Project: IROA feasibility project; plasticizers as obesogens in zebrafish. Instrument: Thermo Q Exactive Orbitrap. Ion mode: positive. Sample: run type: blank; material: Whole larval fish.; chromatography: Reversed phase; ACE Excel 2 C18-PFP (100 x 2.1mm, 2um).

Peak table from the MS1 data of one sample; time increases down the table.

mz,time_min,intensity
173.080,7.95,9.0e4
227.130,7.95,7.8e4
292.150,7.95,7.0e4
186.112,7.95,4.4e4
155.070,7.95,4.0e4
90.503,7.96,9.2e4
103.037,7.96,4.0e4
127.075,7.96,8.3e4
89.507,7.97,1.8e5
225.109,7.97,6.6e4
213.109,7.97,4.8e4
309.130,7.98,6.3e4
245.137,7.98,5.0e4
267.120,7.99,2.7e5
283.094,7.99,4.1e4
337.088,7.99,6.4e4
211.094,7.99,1.1e5
476.306,8.00,1.2e5
70.514,8.00,4.4e4
218.100,8.00,4.8e4
226.118,8.01,8.0e4
251.088,8.01,4.6e4
114.073,8.02,1.9e5
256.129,8.02,9.6e4
90.521,8.02,9.2e4
248.111,8.02,4.6e4
225.073,8.03,5.5e4
271.115,8.03,1.0e5
86.060,8.03,4.8e4
102.063,8.03,4.0e4
287.088,8.03,3.7e4
267.120,8.04,2.6e5
177.100,8.04,1.8e5
227.128,8.04,1.6e5
144.021,8.04,8.0e4
262.165,8.04,5.8e4
283.093,8.04,4.3e4
149.023,8.04,3.2e5
167.033,8.04,1.1e5
128.107,8.04,8.0e4
200.175,8.04,6.5e4
143.070,8.04,5.3e4
101.060,8.04,3.9e4
220.153,8.04,5.9e4
228.133,8.04,4.9e4
99.044,8.05,1.6e5
157.085,8.05,1.4e5
229.146,8.05,1.1e5
216.133,8.05,8.0e4
240.133,8.05,7.0e4
232.116,8.05,3.6e4
96.526,8.05,4.6e4
239.088,8.06,1.3e5
182.107,8.06,6.5e4
152.947,8.06,6.5e4
102.006,8.06,5.9e4
130.509,8.06,4.7e4
109.042,8.06,3.6e4
136.112,8.06,4.1e4
185.080,8.07,6.6e4
297.166,8.07,3.6e4
82.022,8.08,1.7e5
89.507,8.09,1.9e5
90.506,8.09,5.8e4
253.140,8.09,1.0e5
309.130,8.09,8.5e4
83.517,8.09,6.3e4
209.120,8.09,5.7e4
155.106,8.09,5.3e4
70.514,8.09,4.5e4
102.008,8.09,4.4e4
99.014,8.10,1.0e5
271.115,8.10,2.0e5
232.122,8.10,5.3e4
287.089,8.10,5.1e4
269.135,8.11,1.6e5
102.061,8.11,6.0e4
283.116,8.11,6.9e4
253.104,8.11,6.9e4
234.133,8.11,6.5e4
109.101,8.11,6.3e4
520.332,8.11,7.5e4
90.507,8.11,6.2e4
341.157,8.11,5.9e4
155.070,8.11,4.0e4
345.130,8.11,3.6e4
173.081,8.12,9.3e4
99.557,8.12,4.5e4
192.099,8.12,4.3e4
76.030,8.12,3.1e5
147.100,8.12,1.7e5
172.106,8.12,5.6e4
330.159,8.12,4.5e4
97.029,8.12,4.0e4
273.135,8.13,3.5e5
100.029,8.13,1.8e5
152.102,8.13,1.1e5
145.085,8.13,1.0e5
199.115,8.13,1.0e5
239.089,8.13,8.7e4
